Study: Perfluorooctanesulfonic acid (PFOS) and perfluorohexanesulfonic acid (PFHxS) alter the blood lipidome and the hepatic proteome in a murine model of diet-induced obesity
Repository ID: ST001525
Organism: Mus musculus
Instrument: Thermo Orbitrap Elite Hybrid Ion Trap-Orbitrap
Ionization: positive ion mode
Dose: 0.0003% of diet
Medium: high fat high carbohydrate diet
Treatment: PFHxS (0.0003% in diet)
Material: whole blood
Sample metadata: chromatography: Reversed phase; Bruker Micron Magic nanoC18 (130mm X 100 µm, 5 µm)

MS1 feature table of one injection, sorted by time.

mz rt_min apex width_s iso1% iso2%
603.263 37.59 1.2e4 10 32 -
401.171 37.67 3.2e3 15 - -
389.305 37.67 2.2e3 42 - -
476.275 37.67 2.1e3 42 - -
515.086 37.67 1.5e3 192 - -
503.085 37.67 1.1e3 26 - -
355.471 37.67 1.1e3 27 - -
354.649 37.67 9.9e2 19 - -
463.303 37.67 7.7e2 24 - -
357.277 37.72 1.7e4 15 26 -
415.282 37.72 1.3e4 15 - -
720.588 37.72 2.4e3 189 49 -
436.282 37.72 1.6e3 62 - -
476.039 37.72 1.0e3 73 - -
581.083 37.72 9.9e2 49 - -
361.234 37.72 9.5e2 24 - -
1115.284 37.72 7.7e2 19 - -
685.302 37.78 1.5e4 10 - -
489.106 37.78 1.2e4 94 - -
468.308 37.78 4.6e3 41 30 -
450.298 37.78 3.3e3 48 - -
455.065 37.78 3.1e3 66 - -
398.327 37.78 2.7e3 35 - -
501.086 37.78 2.6e3 70 - -
501.077 37.78 2.2e3 70 - -
788.615 37.78 2.2e3 218 - -
503.071 37.78 1.6e3 82 - -
675.377 37.78 1.1e3 33 - -
465.127 37.84 4.1e3 44 30 -
480.157 37.84 3.2e3 48 31 -
1221.343 37.84 1.6e3 132 110 73
848.562 37.84 1.0e3 48 - -
464.131 37.88 7.9e3 44 - -
470.086 37.88 1.9e3 64 - -
355.463 37.88 1.1e3 23 - -
490.106 37.90 2.0e3 104 - -
367.245 37.90 1.0e3 13 - -
457.099 37.93 6.7e3 39 - -
735.571 37.93 6.2e3 217 28 -
733.555 37.93 2.1e3 237 - -
370.085 37.93 1.3e3 255 - -
383.063 37.93 1.1e3 21 - -
761.587 37.96 1.8e4 234 26 -
430.888 37.96 7.3e3 9 - -
810.599 37.96 6.8e3 203 - -
432.884 37.96 5.4e3 9 - -
428.892 37.96 3.5e3 7 - -
452.870 37.96 2.5e3 9 - -
434.882 37.96 2.4e3 9 - -
429.318 37.96 1.8e3 73 - -
459.096 37.96 1.2e3 71 - -
517.370 37.96 1.1e3 21 - -
786.599 38.00 7.9e3 204 54 -
758.567 38.00 5.8e3 245 - -
746.604 38.00 5.2e3 242 - -
546.079 38.00 2.7e3 168 - -
627.533 38.00 1.4e3 200 - -
527.158 38.00 1.0e3 18 - -
508.083 38.00 1.0e3 12 - -
812.521 38.00 8.7e2 15 - -
397.295 38.02 1.4e3 59 - -
493.312 38.02 1.0e3 29 - -
395.363 38.05 2.1e3 9 - -
768.552 38.05 1.7e3 200 - -
564.126 38.05 1.4e3 75 - -
387.289 38.05 1.1e3 20 - -
499.092 38.05 9.4e2 16 - -
391.164 38.08 2.9e3 5 - -
473.344 38.08 1.2e3 57 - -
590.320 38.08 1.1e3 15 - -
383.026 38.11 2.0e3 34 - -
467.159 38.11 1.3e3 26 - -
396.098 38.11 1.1e3 34 - -
538.149 38.11 8.1e2 9 - -
790.557 38.17 4.6e3 207 - -
564.089 38.17 3.5e3 103 - -
608.390 38.17 2.7e3 176 - -
487.351 38.17 1.8e3 39 - -
402.988 38.17 1.4e3 13 - -
567.049 38.17 1.0e3 13 - -
503.148 38.21 2.5e3 27 - -
731.604 38.21 1.5e3 200 - -
771.339 38.23 5.2e3 13 - -
547.076 38.23 1.8e3 202 - -
592.373 38.23 1.6e3 50 - -
790.491 38.23 1.2e3 29 - -
363.250 38.23 1.2e3 31 - -
355.334 38.23 1.0e3 26 - -
732.964 38.23 1.0e3 22 - -
419.038 38.23 9.0e2 37 - -
369.086 38.27 6.5e3 263 - -
702.939 38.27 3.4e3 43 - -
680.926 38.27 3.4e3 44 49 -
746.966 38.27 2.8e3 37 - -
398.041 38.27 2.1e3 77 - -
655.381 38.27 1.4e3 41 - -
475.073 38.27 1.4e3 22 - -
721.942 38.27 1.2e3 37 - -
848.563 38.27 1.2e3 36 - -
609.395 38.27 9.2e2 16 - -
441.239 38.27 9.1e2 22 - -
469.341 38.27 8.8e2 16 - -
545.078 38.32 7.3e3 200 - -
711.281 38.32 7.2e3 12 - -
480.309 38.32 4.2e3 39 23 -
614.385 38.32 2.8e3 46 67 -
462.298 38.32 2.5e3 28 - -
768.477 38.32 2.1e3 34 81 -
808.584 38.32 1.8e3 171 - -
460.987 38.32 1.2e3 223 - -
724.420 38.32 1.2e3 18 - -
385.274 38.36 5.2e3 18 - -
784.584 38.36 4.5e3 216 50 -
636.398 38.36 3.4e3 48 72 -
566.320 38.36 3.3e3 34 - -
527.331 38.36 3.0e3 37 - -
367.085 38.36 1.9e3 19 - -
365.266 38.36 1.7e3 22 - -
699.406 38.36 1.3e3 29 - -
508.084 38.36 9.1e2 18 - -
658.411 38.43 4.6e3 44 61 -
702.437 38.43 4.5e3 44 34 -
746.463 38.43 3.0e3 39 - -
475.039 38.43 2.8e3 264 - -
530.323 38.43 1.7e3 37 - -
790.991 38.43 1.3e3 34 - -
743.955 38.43 1.2e3 24 - -
680.393 38.43 1.1e3 28 - -
626.038 38.43 1.0e3 29 - -
710.951 38.43 9.9e2 39 - -
711.110 38.43 8.3e2 29 - -
680.424 38.48 4.3e3 51 39 -
724.450 38.48 3.7e3 41 77 -
677.394 38.48 1.4e3 33 - -
688.938 38.48 1.4e3 36 - -
570.359 38.48 1.2e3 41 - -
857.183 38.48 1.2e3 150 - -
702.407 38.48 1.0e3 37 - -
655.882 38.48 1.0e3 25 - -
455.120 38.53 1.2e4 58 26 14
361.273 38.53 4.5e3 20 - -
791.561 38.53 2.0e3 211 - -
549.073 38.53 1.9e3 128 - -
666.925 38.53 1.3e3 29 - -
527.158 38.53 9.8e2 25 - -
813.522 38.53 9.4e2 33 - -
443.067 38.53 9.1e2 63 - -
397.042 38.57 1.0e4 37 - -
382.101 38.57 1.9e3 25 - -
592.874 38.57 1.3e3 46 - -
565.105 38.57 1.1e3 37 - -
391.152 38.65 6.7e3 12 - -
548.273 38.65 1.7e3 28 - -
399.039 38.65 1.5e3 62 - -
526.292 38.70 5.0e3 33 29 -
508.281 38.70 2.8e3 15 - -
439.125 38.70 1.6e3 175 - -
477.317 38.70 1.4e3 52 - -
775.603 38.70 1.2e3 13 - -
517.102 38.70 1.1e3 19 - -
383.295 38.70 1.0e3 11 - -
774.563 38.70 1.0e3 94 - -
381.298 38.70 9.9e2 48 - -
413.096 38.73 6.5e3 103 - -
732.551 38.73 4.4e3 240 - -
547.057 38.73 4.0e3 199 38 -
811.602 38.73 3.4e3 232 - -
806.567 38.73 2.4e3 211 - -
404.979 38.73 2.0e3 268 - -
493.013 38.73 1.5e3 166 - -
516.305 38.73 1.3e3 40 - -
529.047 38.73 1.3e3 61 - -
858.184 38.73 1.2e3 33 - -
784.166 38.73 1.2e3 101 - -
421.992 38.73 1.1e3 150 - -
606.136 38.73 1.0e3 34 - -
604.157 38.73 8.7e2 30 - -
563.088 38.78 9.7e3 109 - -
577.125 38.78 4.6e3 97 - -
639.087 38.78 2.8e3 95 49 33
423.311 38.78 1.7e3 57 - -
812.521 38.78 1.5e3 154 - -
499.145 38.78 1.1e3 60 - -
581.083 38.78 9.7e2 51 - -
608.115 38.78 7.4e2 14 - -
476.313 38.80 4.9e3 58 - -
417.017 38.80 2.8e3 34 - -
834.599 38.80 1.5e3 193 - -
531.385 38.80 1.0e3 23 - -
636.422 38.80 9.9e2 24 - -
455.350 38.80 9.4e2 36 - -
494.323 38.83 1.1e4 46 24 -
603.156 38.83 2.1e3 94 - -
783.165 38.83 1.6e3 132 - -
835.218 38.83 9.7e2 54 - -
473.076 38.87 5.9e3 81 26 -
607.114 38.87 1.7e3 182 - -
494.228 38.87 1.3e3 8 - -
710.166 38.87 1.3e3 95 - -
557.172 38.87 1.2e3 158 - -
